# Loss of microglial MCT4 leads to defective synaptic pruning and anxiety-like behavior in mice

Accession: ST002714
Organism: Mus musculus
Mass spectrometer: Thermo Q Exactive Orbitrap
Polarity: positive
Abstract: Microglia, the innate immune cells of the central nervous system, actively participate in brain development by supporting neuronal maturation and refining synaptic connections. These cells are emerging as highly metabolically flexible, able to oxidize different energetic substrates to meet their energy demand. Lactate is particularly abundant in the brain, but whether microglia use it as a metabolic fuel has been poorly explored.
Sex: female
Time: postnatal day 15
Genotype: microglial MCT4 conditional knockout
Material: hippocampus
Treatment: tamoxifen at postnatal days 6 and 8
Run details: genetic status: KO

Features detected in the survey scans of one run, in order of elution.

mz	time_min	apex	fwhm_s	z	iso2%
610.336	1.87	3.4e4	6	-	-
444.764	1.87	3.1e4	7	-	-
379.725	1.87	2.8e4	6	-	-
143.082	1.87	2.4e4	3	-	-
257.222	1.88	5.3e5	1	-	-
393.740	1.88	2.5e5	7	2	-
302.305	1.88	8.7e4	3	-	-
179.070	1.88	3.5e4	2	-	-
783.070	1.88	3.3e4	4	-	-
428.771	1.89	2.1e4	1	-	-
421.771	1.89	2.1e4	3	-	-
111.081	1.89	2.1e4	3	-	-
805.556	1.89	5.9e4	5	-	-
678.507	1.90	8.3e4	8	1	-
86.951	1.90	8.3e4	4	-	-
253.143	1.90	7.2e4	1	-	-
407.249	1.90	4.9e4	2	-	-
111.023	1.90	4.4e4	2	-	-
356.294	1.90	4.3e4	4	2	-
330.228	1.90	2.3e4	6	-	-
524.371	1.90	5.4e5	7	-	-
808.585	1.90	5.3e5	7	1	-
786.602	1.90	5.1e5	7	1	-
806.570	1.90	4.4e5	7	1	-
706.539	1.90	4.4e5	7	1	11
186.131	1.90	3.2e5	8	-	-
84.508	1.90	2.9e5	4	-	-
127.016	1.90	2.3e5	1	-	-
729.591	1.90	2.3e5	7	1	-
205.060	1.90	2.0e5	1	-	-
432.764	1.90	1.6e5	7	-	-
834.601	1.90	1.6e5	7	1	-
704.523	1.90	1.5e5	7	1	-
730.539	1.90	1.5e5	5	1	-
832.585	1.90	1.4e5	8	1	-
754.537	1.90	1.2e5	7	1	-
84.619	1.90	1.2e5	6	-	-
731.606	1.90	1.2e5	7	-	-
756.553	1.90	1.1e5	7	1	-
274.274	1.90	9.2e4	10	-	-
769.558	1.90	9.1e4	5	1	-
81.393	1.90	8.2e4	4	-	-
570.283	1.90	7.1e4	7	-	-
780.553	1.90	7.1e4	6	1	-
184.074	1.90	6.5e4	6	-	-
746.606	1.90	5.8e4	5	1	-
746.569	1.90	5.6e4	5	1	-
752.559	1.90	5.5e4	5	-	-
527.297	1.90	5.2e4	7	-	-
830.566	1.90	4.9e4	4	-	-
332.331	1.90	4.8e4	8	-	-
385.754	1.90	4.5e4	4	-	-
771.575	1.90	4.5e4	3	2	-
431.250	1.90	4.4e4	8	-	-
132.056	1.90	4.3e4	6	-	-
744.553	1.90	4.2e4	7	-	-
594.377	1.90	4.1e4	5	-	-
796.584	1.90	3.8e4	5	-	-
703.575	1.90	3.8e4	5	-	-
622.408	1.90	3.8e4	6	-	-
90.065	1.90	3.6e4	7	-	-
87.062	1.90	3.2e4	6	-	-
258.279	1.90	3.1e4	2	-	-
580.361	1.90	3.1e4	5	-	-
102.074	1.90	3.1e4	4	-	-
526.378	1.90	3.0e4	6	-	-
84.731	1.90	3.0e4	5	-	-
184.069	1.90	2.8e4	2	-	-
81.505	1.90	2.8e4	8	-	-
503.296	1.90	2.5e4	4	-	-
176.056	1.90	2.2e4	3	-	-
81.617	1.90	2.1e4	3	-	-
89.841	1.90	2.1e4	5	-	-
795.575	1.90	2.1e4	4	-	-
812.551	1.90	1.8e4	3	-	-
678.474	1.90	1.7e4	3	-	-
200.165	1.91	6.9e4	2	-	-
372.244	1.91	3.6e4	2	-	-
110.026	1.91	3.6e4	2	-	-
179.064	1.91	2.5e4	3	-	-
365.299	1.91	2.1e4	5	-	-
105.045	1.91	2.0e4	3	-	-
550.387	1.91	1.8e4	3	-	-
232.137	1.92	8.6e4	1	-	-
428.269	1.92	6.3e4	5	2	-
798.538	1.92	3.2e4	8	1	-
244.191	1.92	1.2e5	1	-	-
226.180	1.92	1.0e5	1	-	-
86.951	1.92	6.5e4	3	-	-
81.393	1.92	6.4e4	3	-	-
207.124	1.92	5.2e4	1	-	-
414.254	1.92	4.2e4	8	-	-
356.389	1.92	3.4e4	5	-	-
405.285	1.92	3.3e4	1	-	-
753.563	1.92	3.0e4	4	-	-
773.529	1.92	2.4e4	4	2	-
718.539	1.92	2.3e4	3	-	-
81.617	1.92	2.3e4	5	-	-
282.279	1.92	2.1e4	2	-	-
87.399	1.92	2.0e4	7	-	-
858.600	1.92	2.0e4	3	-	-
428.374	1.92	1.7e4	3	-	-
104.107	1.93	8.1e4	1	-	-
86.097	1.93	4.3e4	2	-	-
387.275	1.93	3.8e4	1	-	-
132.035	1.93	3.6e4	3	-	-
427.267	1.93	2.7e4	1	-	-
718.575	1.93	2.7e4	5	-	-
111.023	1.93	2.4e4	2	-	-
84.284	1.93	2.3e4	4	-	-
90.177	1.93	1.8e4	7	-	-
281.248	1.93	1.7e4	2	-	-
520.340	1.93	5.1e4	2	1	-
300.290	1.93	5.0e4	3	-	-
426.358	1.93	4.2e4	8	-	-
788.047	1.93	3.4e4	6	-	-
66.034	1.93	1.2e4	2	-	-
745.558	1.93	1.1e4	3	-	-
510.356	1.93	1.1e4	3	-	-
118.050	1.94	1.1e4	3	-	-
335.222	1.95	2.4e4	1	-	-
88.509	1.95	2.2e4	2	-	-
790.623	1.95	1.8e4	4	-	-
246.243	1.95	1.4e4	2	-	-
74.071	1.96	1.5e4	8	-	-
720.553	1.96	1.4e4	5	-	-
111.522	1.96	1.4e4	2	-	-
214.180	1.96	2.9e4	2	-	-
99.081	1.96	2.5e4	3	-	-
374.212	1.97	4.6e4	2	1	-
416.338	1.97	6.8e3	2	-	-
84.057	1.98	2.9e5	1	-	-
331.248	1.98	8.1e4	2	1	-
86.951	1.98	6.3e4	4	-	-
295.227	1.98	3.9e4	2	-	-
760.642	1.98	2.9e4	5	1	-
313.237	1.98	2.3e4	2	-	-
427.361	1.98	1.9e4	2	-	-
760.514	1.98	1.9e4	6	-	-
333.335	1.98	1.7e4	2	-	-
838.629	1.98	1.5e4	8	1	-
761.661	1.98	1.5e4	3	-	-
78.503	1.98	1.4e4	4	-	-
836.545	1.98	1.2e4	2	-	-
789.047	1.98	1.1e4	2	-	-
606.376	1.98	9.3e3	1	-	-
797.531	1.98	8.9e3	3	-	-
780.588	1.98	8.2e3	4	-	-
89.729	1.98	7.5e3	3	-	-
782.643	1.98	7.3e3	5	-	-
87.510	1.98	7.1e3	4	-	-
748.579	1.98	6.6e3	3	-	-
850.555	1.98	6.6e3	4	-	-
775.037	1.98	6.5e3	4	-	-
172.976	1.98	5.7e3	4	-	-
381.330	1.98	5.4e3	3	-	-
777.562	1.99	6.7e3	9	-	-
328.721	1.99	6.5e3	2	-	-
284.295	1.99	3.0e3	5	-	-
246.152	2.00	3.7e4	3	1	-
136.022	2.00	1.3e4	2	-	-
811.039	2.00	6.2e3	3	-	-
831.571	2.00	5.2e3	3	-	-
144.980	2.00	4.6e3	4	-	-
133.530	2.00	2.4e3	5	-	-
372.311	2.01	1.0e5	4	1	-
388.227	2.01	7.5e4	2	1	-
228.196	2.01	7.5e4	1	-	-
163.076	2.01	5.2e4	2	-	-
239.128	2.01	4.3e4	2	-	-
261.110	2.01	4.0e4	2	-	-
104.107	2.01	3.3e4	3	-	-
122.925	2.01	1.7e4	3	-	-
87.062	2.01	1.6e4	6	-	-
81.617	2.01	1.4e4	2	-	-
84.284	2.01	1.3e4	6	-	-
217.105	2.01	9.3e3	8	-	-
226.952	2.01	8.6e3	4	-	-
89.617	2.01	8.4e3	4	-	-
566.346	2.01	8.1e3	4	-	-
81.729	2.01	6.2e3	3	-	-
727.546	2.01	5.5e3	7	-	-
81.064	2.01	3.9e3	3	-	-
137.046	2.01	3.3e3	8	-	-
87.622	2.01	3.2e3	7	-	-
795.609	2.01	3.1e3	8	-	-
81.169	2.01	2.8e3	3	-	-
325.238	2.02	1.3e4	4	-	-
401.748	2.02	4.5e3	3	-	-
837.547	2.02	4.4e3	4	-	-
223.064	2.03	5.9e4	2	-	-
824.551	2.03	3.5e3	4	-	-
496.340	2.04	1.3e5	4	1	4
518.322	2.04	5.4e3	4	-	-
820.584	2.04	2.9e3	9	-	-
721.557	2.04	2.5e3	6	-	-
190.395	2.04	1.8e3	6	-	-
296.147	2.05	3.1e3	5	-	-
84.508	2.05	8.9e4	3	-	-
84.619	2.05	4.1e4	6	-	-
307.227	2.05	2.0e4	3	-	-
90.177	2.05	8.0e3	6	-	-
760.493	2.05	3.7e3	6	-	-
87.174	2.05	3.6e3	3	-	-
786.540	2.05	2.7e3	6	-	-
360.275	2.05	2.6e3	3	-	-
90.008	2.05	2.4e3	7	-	-
224.989	2.05	2.3e3	5	-	-
92.843	2.05	1.7e3	8	-	-
143.981	2.05	1.5e3	3	-	-
225.196	2.06	4.3e4	2	-	-
289.216	2.06	1.2e4	2	-	-
760.528	2.06	5.5e3	4	-	-
81.729	2.06	4.2e3	4	-	-
404.223	2.06	2.7e3	3	-	-
129.959	2.06	2.0e3	8	-	-
775.539	2.06	1.8e3	5	-	-
761.616	2.07	5.6e3	5	-	-
424.778	2.07	3.2e3	6	-	-
702.543	2.07	2.3e3	7	-	-
791.626	2.07	2.1e3	4	-	-
111.522	2.07	2.1e3	4	-	-
90.288	2.07	1.9e3	8	-	-
158.154	2.08	4.6e4	2	-	-
267.175	2.08	1.0e4	3	-	-
410.762	2.08	4.3e3	5	-	-
419.755	2.08	3.9e3	8	-	-
415.212	2.09	7.3e4	3	-	-
823.546	2.09	2.2e3	5	-	-
120.026	2.09	1.8e3	4	-	-
812.523	2.10	2.0e4	8	1	-
85.393	2.10	6.5e3	6	-	-
848.558	2.10	4.0e3	5	-	-
824.554	2.10	3.8e3	2	-	-
87.175	2.10	3.2e3	3	-	-
85.505	2.10	3.1e3	3	-	-
821.530	2.10	3.0e3	6	-	-
771.513	2.10	3.0e3	7	-	-
800.044	2.10	2.7e3	5	-	-
433.725	2.10	2.7e3	6	-	-
434.267	2.10	2.5e3	4	-	-
796.527	2.10	2.5e3	6	-	-
189.053	2.10	2.2e3	6	-	-
720.586	2.10	2.2e3	4	-	-
185.115	2.10	1.9e3	7	-	-
420.283	2.10	1.9e3	4	-	-
147.978	2.10	1.7e3	5	-	-
272.126	2.10	1.6e3	6	-	-
412.242	2.10	3.7e3	7	-	-
233.079	2.11	4.0e3	4	-	-
375.215	2.11	3.3e3	8	-	-
314.269	2.11	2.3e3	4	-	-
143.061	2.11	2.2e3	8	-	-
97.991	2.11	2.0e3	6	-	-
85.393	2.12	6.2e3	3	-	-
260.168	2.12	5.2e3	2	-	-
374.319	2.12	2.8e3	2	-	-
118.123	2.12	2.8e3	6	-	-
268.227	2.12	2.7e3	3	-	-
797.085	2.12	2.5e3	5	-	-
92.732	2.12	2.0e3	5	-	-
81.521	2.12	2.0e3	4	-	-
105.044	2.12	1.8e3	8	-	-
111.541	2.12	1.4e3	4	-	-
183.986	2.13	1.5e3	3	-	-
278.248	2.14	4.0e3	3	-	-
102.128	2.15	1.7e3	3	-	-
146.981	2.16	1.3e5	3	-	-
89.617	2.16	2.5e3	3	-	-
90.507	2.16	2.1e3	11	-	-
225.015	2.16	1.6e3	6	-	-
299.258	2.16	9.0e3	3	-	-
85.393	2.16	6.4e3	5	-	-
343.296	2.16	6.1e3	9	-	-
90.177	2.16	5.1e3	4	-	-
85.505	2.16	2.9e3	10	-	-
81.729	2.16	2.3e3	3	-	-
87.510	2.16	2.2e3	5	-	-
233.111	2.16	1.9e3	2	-	-
666.604	2.16	1.5e3	5	-	-
281.248	2.17	4.6e3	4	-	-
84.057	2.18	1.4e4	4	-	-
124.923	2.18	2.7e3	6	-	-
174.938	2.18	1.4e3	4	-	-
88.112	2.20	2.5e3	4	-	-
158.964	2.20	1.5e3	4	-	-
281.190	2.22	6.7e3	2	-	-
280.264	2.22	6.4e4	2	1	-
263.237	2.22	3.3e3	3	-	-
90.008	2.22	2.3e3	3	-	-
295.227	2.23	1.8e3	4	-	-
267.173	2.24	1.1e4	3	-	-
385.347	2.24	3.6e3	3	-	-
111.522	2.24	1.6e3	3	-	-
163.076	2.25	4.9e4	2	-	-
343.155	2.25	2.9e4	2	-	-
365.137	2.25	2.2e4	2	-	-
200.201	2.25	7.3e3	2	-	-
179.093	2.25	2.1e3	4	-	-
130.050	2.25	2.0e3	8	-	-
87.510	2.25	1.6e3	3	-	-
421.772	2.25	1.6e3	5	-	-
86.060	2.25	1.5e3	18	-	-
130.035	2.25	1.4e3	4	-	-
296.259	2.26	4.8e4	3	1	-
87.398	2.26	3.3e3	4	-	-
279.232	2.26	3.2e3	5	-	-
144.976	2.26	3.2e3	7	-	-
89.841	2.26	2.7e3	6	-	-
318.241	2.26	2.5e3	4	-	-
783.070	2.26	1.9e3	4	-	-
527.297	2.26	1.7e3	5	-	-
146.981	2.27	2.9e5	3	-	-
105.042	2.27	1.5e5	3	-	-
89.507	2.27	1.1e4	4	-	-
620.437	2.27	8.6e3	2	-	-
158.964	2.27	1.9e3	5	-	-
90.008	2.27	1.7e3	9	-	-
766.576	2.27	1.6e3	9	-	-
84.508	2.27	4.3e4	4	-	-
536.166	2.27	2.7e4	5	1	31
557.095	2.27	2.7e4	5	1	47
85.393	2.27	7.8e3	7	-	-
126.022	2.27	7.1e3	15	-	-
131.035	2.27	5.4e3	5	-	-
87.062	2.27	5.2e3	5	-	-
84.284	2.27	4.5e3	4	-	-
90.177	2.27	4.4e3	10	-	-
84.731	2.27	4.2e3	7	-	-
541.121	2.27	4.2e3	5	1	-
89.841	2.27	3.9e3	2	-	-
483.328	2.27	3.6e3	6	-	-
760.644	2.27	3.5e3	4	-	-
85.505	2.27	3.2e3	5	-	-
519.140	2.27	3.0e3	5	-	-
89.617	2.27	2.9e3	4	-	-
155.155	2.27	2.3e3	14	-	-
78.503	2.27	2.3e3	5	-	-
418.238	2.27	2.2e3	5	-	-
846.540	2.27	2.2e3	5	-	-
342.862	2.27	2.1e3	4	-	-
326.887	2.27	1.9e3	4	-	-
87.174	2.27	1.8e3	6	-	-
81.729	2.27	1.7e3	9	-	-
87.510	2.27	1.7e3	4	-	-
428.374	2.27	1.7e3	5	-	-
345.283	2.27	1.5e3	3	-	-
276.872	2.27	1.4e3	3	-	-
226.217	2.28	1.4e4	2	-	-
774.535	2.28	1.8e3	11	-	-
806.606	2.30	1.5e3	5	-	-
338.342	2.31	3.1e5	3	1	3
86.097	2.31	2.4e4	3	-	-
102.091	2.31	2.1e4	2	-	-
84.067	2.31	2.1e3	13	-	-
297.243	2.31	1.6e3	8	-	-
242.023	2.31	1.5e3	7	-	-
84.058	2.32	1.5e4	7	-	-
84.284	2.32	2.7e3	2	-	-
105.110	2.32	2.1e3	5	-	-
111.522	2.32	1.6e3	5	-	-
89.507	2.33	1.1e4	6	-	-
352.306	2.33	2.9e3	3	-	-
163.991	2.33	2.6e3	10	-	-
442.353	2.33	1.5e3	4	-	-
109.076	2.33	1.5e3	11	-	-
788.554	2.33	1.5e3	8	-	-
234.170	2.34	1.6e3	14	-	-
601.487	2.34	1.5e3	3	-	-
113.071	2.35	4.9e4	2	-	-
81.045	2.35	4.6e4	2	-	-
84.058	2.35	1.8e4	6	-	-
179.093	2.35	9.5e3	3	-	-
75.055	2.35	3.9e3	3	-	-
166.098	2.35	2.1e3	13	-	-
148.061	2.35	1.8e3	18	-	-
298.274	2.36	2.4e4	2	1	-
74.071	2.36	1.6e4	8	-	-
280.264	2.36	1.5e4	2	-	-
173.079	2.36	6.5e3	7	-	-
144.988	2.36	3.9e3	3	-	-
766.534	2.36	3.0e3	4	-	-
412.743	2.36	2.1e3	9	-	-
745.592	2.36	1.8e3	12	-	-
305.269	2.37	1.7e4	3	-	-
327.251	2.37	7.5e3	2	-	-
722.506	2.37	5.4e3	2	-	-
366.322	2.37	3.4e3	4	-	-
430.749	2.37	2.9e3	8	-	-
740.516	2.37	2.4e3	6	-	-
399.770	2.37	2.1e3	7	-	-
87.174	2.37	2.0e3	13	-	-
806.512	2.37	2.0e3	3	-	-
525.375	2.37	1.5e3	8	-	-
322.296	2.38	1.6e4	3	1	-
678.478	2.38	7.7e3	3	-	-
84.731	2.38	6.0e3	4	-	-
261.243	2.38	3.5e3	5	-	-
114.055	2.38	1.8e3	3	-	-
345.283	2.38	1.6e3	10	-	-
